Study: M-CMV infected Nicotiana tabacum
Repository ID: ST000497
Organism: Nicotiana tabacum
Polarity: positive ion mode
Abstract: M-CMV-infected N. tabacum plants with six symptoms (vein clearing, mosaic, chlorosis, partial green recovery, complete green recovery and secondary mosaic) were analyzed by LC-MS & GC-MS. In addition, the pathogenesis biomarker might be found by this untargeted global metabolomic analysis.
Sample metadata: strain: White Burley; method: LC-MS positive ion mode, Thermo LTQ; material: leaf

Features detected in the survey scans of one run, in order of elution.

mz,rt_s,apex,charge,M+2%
175.1,208,1.3e4,-,-
313.3,208,3.9e4,-,-
146.1,208,2.3e4,-,-
508.1,208,1.6e4,-,-
215.1,208,1.5e4,-,-
379.2,209,6.9e4,1,-
383.3,209,1.8e4,-,-
384.4,209,1.4e4,-,-
382.3,209,1.4e4,-,-
465.5,209,1.2e4,1,-
378.2,209,4.1e4,-,-
377.2,209,1.6e4,-,-
176.1,210,1.9e4,-,-
208.1,210,1.8e4,-,-
272.3,210,1.7e4,-,-
349.3,210,1.1e4,-,-
292.3,210,3.7e4,-,-
538.1,210,2.3e4,-,-
293.2,210,1.4e4,-,-
324.0,211,1.5e4,-,-
331.2,211,1.6e4,-,-
128.0,211,1.3e4,-,-
231.3,211,1.3e4,-,-
326.1,211,5.3e4,1,16
305.2,211,2.6e4,-,-
233.2,211,1.6e4,-,-
350.1,212,1.7e4,1,-
395.3,212,1.3e4,-,-
311.3,212,1.3e4,-,-
394.4,212,1.9e4,-,-
665.9,212,1.8e4,-,-
82.3,212,1.4e4,-,-
569.4,213,6.1e4,1,-
666.8,213,4.4e4,-,-
667.8,213,3.4e4,1,-
306.2,213,2.0e4,-,-
412.3,213,1.4e4,-,-
335.2,213,2.8e4,-,-
453.3,213,1.6e4,-,-
652.4,213,1.5e4,1,-
533.0,213,1.4e4,-,-
336.0,213,1.3e4,-,-
518.2,214,3.9e4,-,-
292.3,214,2.1e4,-,-
468.2,214,1.4e4,-,-
523.4,214,1.3e4,-,-
453.6,214,1.1e4,-,-
344.4,214,4.8e4,1,-
312.3,214,1.4e4,-,-
343.2,214,1.2e4,-,-
178.1,215,3.0e4,-,-
313.3,215,2.0e4,-,-
330.2,215,2.0e4,-,-
303.5,215,2.0e4,-,-
447.1,215,6.6e4,-,-
612.1,215,6.5e4,1,-
406.0,215,3.9e4,1,-
344.0,215,3.4e4,-,-
618.2,215,3.0e4,-,-
299.1,215,2.8e4,-,-
614.1,215,2.7e4,-,-
480.6,215,1.9e4,-,-
270.2,215,1.6e4,-,-
352.2,215,1.4e4,-,-
597.2,215,4.9e4,1,-
448.3,215,4.5e4,-,-
474.4,215,3.1e4,-,-
240.1,215,2.8e4,-,-
616.3,215,2.7e4,-,-
759.2,215,2.7e4,-,-
254.1,215,2.6e4,-,-
449.9,215,2.4e4,-,-
448.9,215,2.2e4,-,-
411.4,215,2.1e4,-,-
473.3,215,1.9e4,-,-
338.2,215,1.9e4,-,-
681.2,215,1.8e4,-,-
416.3,215,1.7e4,-,-
564.2,215,1.6e4,-,-
430.7,215,1.3e4,-,-
772.0,215,1.1e4,-,-
454.4,215,1.1e4,-,-
234.9,216,6.3e4,-,-
359.5,216,5.1e4,-,-
579.3,216,4.9e4,-,-
580.3,216,4.9e4,1,-
596.9,216,4.8e4,1,-
220.2,216,4.0e4,-,-
227.2,216,3.8e4,-,-
228.0,216,3.7e4,-,-
599.2,216,3.6e4,1,-
229.2,216,2.6e4,-,-
609.8,216,2.5e4,-,-
226.1,216,2.5e4,-,-
314.3,216,2.4e4,-,-
412.7,216,2.3e4,-,-
457.2,216,2.2e4,-,-
539.3,216,2.0e4,1,-
348.3,216,1.9e4,-,-
450.8,216,1.9e4,-,-
255.1,216,1.8e4,-,-
674.5,216,1.8e4,-,-
832.2,216,1.6e4,-,-
608.5,216,1.4e4,-,-
505.4,216,1.3e4,-,-
496.1,216,1.2e4,-,-
899.3,216,1.2e4,-,-
489.9,216,1.1e4,-,-
455.4,216,1.1e4,-,-
482.4,216,1.1e4,-,-
165.2,216,6.7e4,-,-
413.1,216,4.6e4,-,-
233.0,216,4.2e4,-,-
331.2,216,4.0e4,-,-
398.9,216,3.2e4,1,-
760.1,216,3.0e4,-,-
337.2,216,2.0e4,-,-
450.3,216,2.0e4,-,-
346.4,216,1.9e4,-,-
296.2,216,1.9e4,-,-
462.6,216,1.9e4,-,-
256.2,216,1.8e4,-,-
332.3,216,1.8e4,-,-
615.3,216,1.8e4,-,-
685.0,216,1.8e4,-,-
469.4,216,1.8e4,-,-
860.8,216,1.7e4,-,-
333.4,216,1.6e4,-,-
427.3,216,1.5e4,-,-
593.2,216,1.4e4,-,-
622.4,216,1.3e4,-,-
818.3,216,1.3e4,1,-
605.1,216,1.2e4,-,-
710.8,216,1.1e4,-,-
373.4,216,1.1e4,-,-
632.3,216,1.1e4,-,-
342.8,217,4.1e4,-,-
413.4,217,3.3e4,-,-
461.3,217,3.1e4,-,-
517.0,217,2.6e4,-,-
418.3,217,2.5e4,-,-
415.3,217,2.5e4,-,-
417.3,217,2.1e4,-,-
358.2,217,1.9e4,-,-
522.4,217,1.5e4,-,-
372.4,217,1.5e4,-,-
456.6,217,1.4e4,-,-
419.2,217,1.4e4,-,-
701.3,217,1.3e4,-,-
407.9,217,1.2e4,-,-
460.3,217,1.1e4,-,-
318.3,217,1.1e4,-,-
414.4,217,2.4e4,-,-
617.2,217,2.2e4,-,-
444.4,217,2.1e4,-,-
329.3,217,1.6e4,-,-
141.1,217,1.6e4,-,-
586.4,217,1.5e4,-,-
134.1,217,5.4e4,-,-
140.1,217,3.1e4,-,-
297.0,217,2.3e4,-,-
405.2,217,2.2e4,-,-
298.1,217,1.7e4,-,-
451.1,217,1.5e4,-,-
285.2,217,1.4e4,-,-
477.6,217,1.3e4,-,-
483.5,217,1.3e4,-,-
340.3,217,1.2e4,-,-
528.2,217,1.2e4,-,-
82.3,218,1.5e4,-,-
426.5,218,1.1e4,-,-
295.9,218,4.0e4,-,-
357.3,218,3.4e4,-,-
700.1,218,1.9e4,-,-
242.1,218,4.5e4,1,-
98.8,218,3.0e4,-,-
225.1,218,2.6e4,-,-
92.1,218,2.4e4,-,-
714.5,218,2.0e4,-,-
347.3,218,1.7e4,-,-
294.7,219,1.5e4,-,-
343.3,219,3.6e4,-,-
174.1,219,3.2e4,-,-
344.4,219,1.7e4,-,-
410.3,219,1.3e4,-,-
257.3,219,1.3e4,-,-
299.2,220,3.0e4,-,-
327.2,220,2.7e4,1,-
119.0,220,2.4e4,-,-
272.2,220,1.3e4,-,-
231.2,220,1.2e4,-,-
839.3,221,1.7e4,1,-
334.3,221,1.3e4,-,-
388.2,221,5.8e4,1,-
122.0,221,2.9e4,-,-
411.4,221,2.7e4,-,-
325.3,221,2.3e4,-,-
406.1,221,2.0e4,-,-
230.2,221,1.6e4,-,-
541.4,221,1.4e4,-,-
459.4,221,1.4e4,-,-
120.0,221,1.3e4,-,-
431.4,221,1.2e4,-,-
460.5,221,1.2e4,-,-
378.2,222,3.3e4,-,-
306.3,222,2.6e4,-,-
157.1,222,2.1e4,-,-
755.6,222,2.0e4,-,-
170.1,222,1.9e4,-,-
823.2,222,1.8e4,1,-
415.4,222,1.6e4,-,-
377.0,222,1.6e4,-,-
686.3,222,1.5e4,-,-
354.2,222,1.4e4,-,-
413.4,222,1.4e4,-,-
434.3,222,1.3e4,-,-
326.2,222,1.2e4,-,-
478.4,222,1.2e4,-,-
383.5,222,1.2e4,-,-
303.5,222,3.3e4,-,-
471.9,222,2.0e4,-,-
271.2,222,1.9e4,-,-
346.3,222,1.7e4,-,-
377.5,222,1.5e4,-,-
85.0,222,3.3e4,-,-
162.1,222,3.1e4,-,-
236.1,223,5.7e4,-,-
468.4,223,3.8e4,-,-
145.1,223,3.0e4,-,-
469.5,223,2.3e4,-,-
92.4,223,4.0e4,-,-
295.1,223,1.9e4,-,-
317.3,223,1.2e4,-,-
273.2,224,1.7e4,-,-
177.1,224,1.4e4,-,-
390.4,224,1.4e4,-,-
504.5,224,1.3e4,1,-
441.2,224,1.2e4,-,-
370.3,225,2.3e4,-,-
138.1,225,1.9e4,-,-
365.2,225,1.6e4,-,-
287.9,225,1.3e4,-,-
360.1,225,2.2e4,-,-
148.0,225,2.0e4,-,-
294.1,225,1.8e4,-,-
745.3,225,1.6e4,-,-
442.1,225,1.2e4,-,-
759.8,225,2.8e4,-,-
247.1,225,1.5e4,-,-
771.5,225,1.1e4,-,-
275.2,225,1.1e4,-,-
270.2,226,3.7e4,-,-
176.1,226,2.5e4,-,-
401.3,226,2.1e4,-,-
281.1,226,2.1e4,-,-
242.2,226,1.4e4,-,-
248.1,226,1.3e4,-,-
544.4,226,1.3e4,-,-
546.4,226,1.2e4,-,-
521.4,226,5.8e4,-,-
239.2,226,2.8e4,-,-
520.7,226,1.7e4,-,-
545.4,226,1.4e4,-,-
595.0,226,1.1e4,-,-
519.5,227,1.5e4,-,-
367.3,227,1.2e4,-,-
801.4,227,1.1e4,-,-
241.1,227,2.5e4,-,-
331.3,227,1.1e4,-,-
124.0,228,5.1e4,-,-
362.2,228,2.5e4,-,-
404.3,228,1.6e4,-,-
175.1,228,1.5e4,-,-
440.3,228,1.5e4,-,-
347.3,228,1.4e4,-,-
348.3,228,1.3e4,-,-
326.2,228,1.2e4,-,-
536.1,228,1.2e4,-,-
225.1,228,4.2e4,-,-
493.5,228,4.1e4,1,25
285.2,228,2.4e4,-,-
226.1,228,2.4e4,-,-
286.3,228,2.1e4,-,-
269.3,228,1.4e4,-,-
294.5,228,1.1e4,-,-
264.1,228,1.1e4,-,-
492.4,228,5.0e4,-,-
86.4,228,4.2e4,-,-
605.2,229,1.2e4,-,-
423.6,229,2.2e4,-,-
283.3,229,2.1e4,-,-
298.3,229,2.0e4,-,-
297.2,229,1.4e4,-,-
168.0,230,6.2e4,-,-
300.0,230,4.9e4,-,-
166.1,230,2.8e4,-,-
312.3,230,2.6e4,-,-
534.2,230,2.4e4,-,-
314.0,230,1.4e4,-,-
462.3,230,1.1e4,-,-
149.3,230,6.9e4,-,-
313.0,230,2.1e4,-,-
489.5,230,1.8e4,-,-
371.1,230,1.4e4,-,-
284.2,230,1.1e4,-,-
246.1,231,2.3e4,-,-
314.3,231,1.8e4,-,-
156.3,231,1.3e4,-,-
760.1,231,1.2e4,-,-
258.0,231,4.5e4,-,-
188.0,231,3.1e4,-,-
345.3,231,2.3e4,-,-
759.7,231,2.0e4,-,-
382.4,231,1.9e4,-,-
241.1,231,1.6e4,-,-
346.3,231,1.4e4,-,-
384.4,231,1.2e4,-,-
368.3,231,1.2e4,-,-
377.2,231,6.6e4,-,-
379.1,231,3.6e4,1,-
376.2,231,3.2e4,-,-
259.2,231,3.1e4,-,-
361.3,231,2.2e4,-,-
383.4,231,2.0e4,-,-
362.4,231,1.4e4,-,-
359.3,231,1.3e4,-,-
406.1,231,1.2e4,-,-
257.3,231,1.2e4,-,-
260.1,231,1.1e4,-,-
319.2,232,1.6e4,-,-
554.3,232,1.1e4,-,-
387.9,232,4.9e4,-,-
393.4,232,2.5e4,-,-
518.6,232,1.3e4,-,-
218.0,233,4.1e4,-,-
445.4,233,3.5e4,-,-
179.2,233,2.5e4,-,-
223.2,233,2.2e4,-,-
397.4,233,1.9e4,-,-
312.0,233,1.3e4,-,-
398.3,233,1.1e4,-,-
186.1,233,4.9e4,-,-
94.2,233,3.9e4,-,-
837.9,233,1.4e4,1,-
303.5,234,2.1e4,-,-
823.3,234,1.2e4,-,-
389.3,234,5.6e4,-,-
390.3,234,3.6e4,-,-
472.5,234,2.8e4,-,-
510.2,234,1.3e4,-,-
501.3,234,1.3e4,-,-
473.4,235,5.8e4,-,-
374.2,235,1.3e4,-,-
509.5,235,1.2e4,-,-
395.4,235,3.0e4,-,-
250.2,235,1.2e4,-,-
171.1,235,6.5e4,-,-
193.1,235,3.4e4,-,-
373.2,235,2.4e4,-,-
468.1,235,1.8e4,-,-
518.1,235,1.4e4,-,-
442.6,235,1.3e4,-,-
356.1,235,1.2e4,-,-
477.4,236,2.3e4,-,-
467.7,236,1.9e4,-,-
510.7,236,1.6e4,1,-
519.1,236,1.2e4,-,-
295.2,236,2.6e4,-,-
476.5,236,2.5e4,-,-
319.1,236,1.9e4,-,-
478.6,236,1.5e4,-,-
880.1,236,1.5e4,-,-
282.2,236,1.5e4,-,-
132.1,237,3.0e4,-,-
362.2,237,2.9e4,-,-
361.3,237,1.9e4,-,-
414.4,237,1.8e4,-,-
363.3,237,1.5e4,-,-
879.6,237,1.3e4,1,-
293.3,237,3.1e4,-,-
103.0,237,1.8e4,-,-
351.1,238,2.0e4,-,-
306.1,238,1.9e4,-,-
356.3,238,1.9e4,-,-
333.2,238,1.8e4,-,-
357.3,238,1.6e4,-,-
340.3,238,1.3e4,-,-
334.2,238,1.3e4,-,-
189.1,238,3.2e4,-,-
238.1,238,2.8e4,-,-
310.2,238,1.9e4,-,-
524.4,238,1.6e4,1,-
286.5,238,1.5e4,-,-
338.3,238,1.1e4,-,-
197.0,239,5.7e4,-,-
218.1,239,5.5e4,-,-
219.1,239,2.4e4,-,-
403.2,239,1.2e4,-,-
92.2,239,3.4e4,-,-
326.2,239,2.7e4,-,-
